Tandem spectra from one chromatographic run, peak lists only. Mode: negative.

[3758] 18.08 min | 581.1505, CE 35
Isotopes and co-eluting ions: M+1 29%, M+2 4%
209.1823 59
239.0995 92
269.1426 59
281.1486 30
299.2136 38
329.0737 63
371.0367 654
401.1252 697
419.1685 107
431.1084 284
443.1440 168
461.0995 1000
473.0214 193
490.9474 967
503.1201 88
521.0944 82
544.9885 47
563.0292 266

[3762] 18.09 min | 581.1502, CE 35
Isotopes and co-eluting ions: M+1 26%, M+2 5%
209.0747 38
239.1700 72
269.2382 59
299.1811 48
329.0804 50
371.1242 657
383.0984 42
401.0500 677
419.2230 88
431.1325 256
443.1478 146
460.9995 1000
473.0512 184
490.9361 934
503.0843 80
521.1420 76
545.1174 43
563.0861 263

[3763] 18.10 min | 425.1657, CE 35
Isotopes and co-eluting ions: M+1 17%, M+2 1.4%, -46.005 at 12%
379.0704 1000

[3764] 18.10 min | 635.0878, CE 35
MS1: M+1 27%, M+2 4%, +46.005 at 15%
295.1828 15
313.2039 40
421.0904 81
465.0064 1000
483.0898 161

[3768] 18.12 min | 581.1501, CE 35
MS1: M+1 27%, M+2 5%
209.1030 53
239.1714 73
269.1297 70
299.1002 47
329.0376 51
371.1312 614
383.1176 36
401.0197 688
419.1619 92
431.0485 260
443.1506 126
461.0198 1000
473.0786 179
490.9667 853
503.1385 78
521.1459 74
545.1179 42
563.0931 245

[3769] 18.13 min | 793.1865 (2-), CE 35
287.1544 96
435.1598 280
571.0986 140
575.0208 346
597.2377 122
632.2399 96
708.0444 1000
717.0900 434
722.9797 551
729.9275 186
862.9560 619
884.9633 181
988.9830 127
1010.9389 669
1150.8795 884
1172.9016 251
1298.9213 324
1460.9135 195

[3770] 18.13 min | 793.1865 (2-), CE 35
435.1738 330
571.1006 116
575.0075 328
700.9559 122
708.2529 1000
717.2338 535
723.0068 559
730.0298 120
862.9440 597
863.9771 135
884.9407 135
1011.0120 497
1012.1187 129
1150.8550 687
1151.9856 285
1172.9657 204
1298.9144 183
1460.8684 166

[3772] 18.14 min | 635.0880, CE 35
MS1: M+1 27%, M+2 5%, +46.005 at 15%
295.1395 14
313.1380 45
421.0721 76
464.9246 1000
483.0280 179

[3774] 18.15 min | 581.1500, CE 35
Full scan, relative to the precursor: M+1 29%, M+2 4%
209.1067 51
239.1798 68
269.1869 75
299.1301 46
329.0734 68
371.0323 582
383.1605 30
401.1539 715
419.1304 105
431.1022 307
443.0629 124
460.9738 1000
473.1113 185
490.9379 811
503.0446 94
521.1243 62
545.0286 44
563.1735 206

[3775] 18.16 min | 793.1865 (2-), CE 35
435.1787 317
575.0135 281
597.1432 131
632.1638 154
708.2262 1000
717.2592 459
722.9642 481
862.8871 653
863.9225 148
885.0436 122
988.8812 144
1010.9710 567
1012.0441 127
1150.8486 660
1151.8252 217
1172.8832 159
1298.9672 161
1460.9580 183

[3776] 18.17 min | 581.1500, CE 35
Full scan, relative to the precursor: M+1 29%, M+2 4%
371.1844 254
372.1865 479
401.0398 232
402.0753 764
419.1567 74
420.0998 113
431.2075 97
432.1556 295
443.4106 78
444.1926 143
461.2711 448
462.0077 1000
474.0809 196
491.1345 212
492.0328 962
503.9992 131
522.0958 102
564.1259 366

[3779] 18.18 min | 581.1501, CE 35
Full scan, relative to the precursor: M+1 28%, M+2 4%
209.1503 41
239.2084 92
269.0816 69
299.2111 46
329.1367 55
359.1702 27
371.0632 584
401.0836 667
419.1235 133
431.1244 291
443.0927 138
460.9656 1000
473.0600 177
490.9616 812
503.0286 86
521.1811 67
545.1382 38
563.1232 229

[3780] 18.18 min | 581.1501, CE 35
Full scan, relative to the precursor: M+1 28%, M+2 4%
371.0320 188
372.0464 534
401.2369 271
402.0566 590
419.1177 71
420.1031 129
431.0800 68
432.1561 255
444.0787 152
461.1180 245
462.1186 1000
474.1259 213
491.2523 247
492.1252 731
504.1851 83
522.1993 92
546.1290 76
563.9936 391

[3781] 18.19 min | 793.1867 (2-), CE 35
435.1423 347
575.0064 336
597.1628 178
701.0401 125
708.0403 1000
716.9601 416
723.0044 531
730.1592 134
862.9721 590
885.0089 200
988.9554 179
1010.8880 716
1150.3755 174
1150.9763 663
1172.9041 234
1298.8195 212
1460.7581 197
1461.7877 132

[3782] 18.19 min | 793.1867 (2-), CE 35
435.0965 385
574.9589 333
597.0424 118
708.2172 1000
717.2150 533
722.9474 572
724.0931 131
862.9084 616
863.9955 136
885.0146 136
988.9633 113
1010.9810 538
1012.1396 126
1150.9199 730
1151.9016 323
1172.8455 188
1298.9154 232
1460.9171 207

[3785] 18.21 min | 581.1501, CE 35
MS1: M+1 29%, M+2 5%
209.1483 43
239.1978 88
269.0728 77
281.1953 27
299.1644 53
329.1103 66
371.1398 633
401.0425 701
419.1522 105
431.0675 286
443.0601 132
461.0381 1000
472.9954 184
490.9738 803
503.1451 83
521.0920 78
545.0532 41
563.1141 255

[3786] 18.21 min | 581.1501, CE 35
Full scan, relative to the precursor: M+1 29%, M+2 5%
239.1005 58
371.0695 198
372.0899 444
401.1066 250
402.1792 697
419.2084 88
420.1390 121
431.0852 97
432.1787 283
444.0930 124
461.1829 354
462.0517 1000
474.0782 215
491.2021 228
492.0613 944
504.1509 119
522.1578 106
564.0441 328

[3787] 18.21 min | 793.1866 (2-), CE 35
435.1768 435
571.0790 152
574.9481 372
597.2021 187
699.0421 152
701.0980 204
708.0271 1000
716.9410 509
723.0174 702
729.9885 205
862.8757 960
885.1601 202
988.8864 221
1010.9365 758
1150.9121 958
1172.9370 338
1298.8082 338
1460.9592 385

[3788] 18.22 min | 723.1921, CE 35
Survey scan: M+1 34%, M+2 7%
287.1623 28
289.1506 13
299.1229 23
407.1280 28
425.0598 25
433.1091 11
435.0770 132
451.1835 12
553.0457 344
559.0767 14
571.1250 1000
577.1167 12
597.0701 279
705.0422 28

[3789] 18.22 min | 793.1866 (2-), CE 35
435.1273 359
575.0557 339
597.0583 145
700.9839 139
708.2303 1000
717.2480 613
723.0343 594
862.9243 634
863.9543 150
885.0818 129
988.8995 146
1010.9748 618
1012.1384 132
1150.8271 818
1151.8987 227
1172.9856 136
1298.8816 233
1460.8702 228

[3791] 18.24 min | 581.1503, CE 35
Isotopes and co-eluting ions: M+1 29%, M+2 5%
209.1323 50
239.1377 76
269.1471 88
299.0470 36
311.2364 26
329.1538 66
371.0766 580
401.0809 721
419.1213 106
431.0435 303
443.1454 137
460.9840 1000
473.1381 210
490.9907 812
503.0662 100
521.0285 65
545.0718 42
563.0753 234

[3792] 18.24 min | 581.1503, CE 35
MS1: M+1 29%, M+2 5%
239.0877 64
371.0637 224
372.0357 489
401.1279 227
402.1530 581
419.0779 76
420.1630 101
431.1832 99
432.1056 310
444.1375 119
460.9427 190
462.0147 1000
474.1448 202
491.1687 202
492.0302 837
503.9792 105
522.0486 119
564.1039 333

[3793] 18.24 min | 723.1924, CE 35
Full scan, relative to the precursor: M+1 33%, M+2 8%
287.1967 39
289.0904 17
299.1033 26
407.1835 27
425.1111 23
433.2183 10
435.1405 126
451.1125 11
553.1064 375
559.0758 15
571.0596 1000
577.1335 13
597.1016 287
705.0257 25

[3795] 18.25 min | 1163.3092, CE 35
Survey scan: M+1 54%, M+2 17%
679.3184 165
710.0653 274
885.4353 107
895.1543 90
945.2764 165
952.7939 187
954.9246 104
975.0400 157
992.9099 196
1011.1970 784
1019.0918 108
1043.0596 254
1077.9370 290
1084.7874 190
1119.3357 82
1127.6038 123
1144.8896 1000
1148.0435 187

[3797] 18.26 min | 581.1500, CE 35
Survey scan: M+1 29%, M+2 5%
209.0654 49
239.0915 100
269.1884 94
299.1911 54
329.0999 67
371.0087 655
401.0696 687
419.1490 131
431.1600 306
443.1432 123
460.5469 101
461.1566 1000
473.0329 186
490.9578 895
503.0989 87
521.0419 67
545.0767 34
563.0415 248

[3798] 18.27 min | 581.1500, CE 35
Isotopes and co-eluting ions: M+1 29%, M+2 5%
270.1042 63
371.1010 240
372.0611 489
401.2872 297
402.1791 560
419.1577 79
420.2047 107
431.0096 90
432.1086 295
444.0830 124
461.0099 204
462.0288 1000
474.0920 183
491.2253 200
491.9995 835
504.0981 92
522.1562 77
564.0866 360

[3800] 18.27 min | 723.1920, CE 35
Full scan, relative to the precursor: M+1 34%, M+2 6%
287.1549 37
289.0959 16
299.1645 30
407.1091 24
425.0524 32
435.1084 149
553.1650 410
559.1513 16
571.0203 1000
577.1584 14
597.1428 291
705.3031 24

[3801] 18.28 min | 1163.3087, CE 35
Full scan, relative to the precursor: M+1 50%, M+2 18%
421.0230 118
740.0493 882
764.6056 130
827.1525 142
841.4677 247
847.0211 167
873.1783 228
874.1949 277
1010.0977 216
1010.9017 1000
1019.0226 265
1042.2596 176
1090.9696 161
1101.0726 265
1144.2310 106
1144.8933 528

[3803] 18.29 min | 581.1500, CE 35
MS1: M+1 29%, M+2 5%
209.0300 54
239.1531 74
269.1982 65
299.1409 44
311.2458 31
329.1325 60
371.0864 609
401.0171 674
419.1428 126
431.0054 325
443.1279 133
461.0083 1000
473.0801 199
490.9599 870
503.1161 91
520.9658 77
545.0987 36
563.0572 256

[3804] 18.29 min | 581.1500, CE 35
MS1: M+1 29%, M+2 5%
239.0502 72
371.0154 197
372.0381 558
401.0306 252
402.0498 751
420.1133 136
431.1022 80
432.1606 363
444.1447 126
461.1502 349
462.0565 1000
474.0861 222
491.1236 235
492.0961 977
504.1439 88
522.1122 127
546.0012 74
564.0103 383

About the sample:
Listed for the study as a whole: Jatropha curcas, blank sample
Mass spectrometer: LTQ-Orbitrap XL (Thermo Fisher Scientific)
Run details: tissue: fruit; organism: Jatropha curcas; isolate: KDRI2022_SE15_JC0001; dev stage: stage 1 (female flower-buds)
Project: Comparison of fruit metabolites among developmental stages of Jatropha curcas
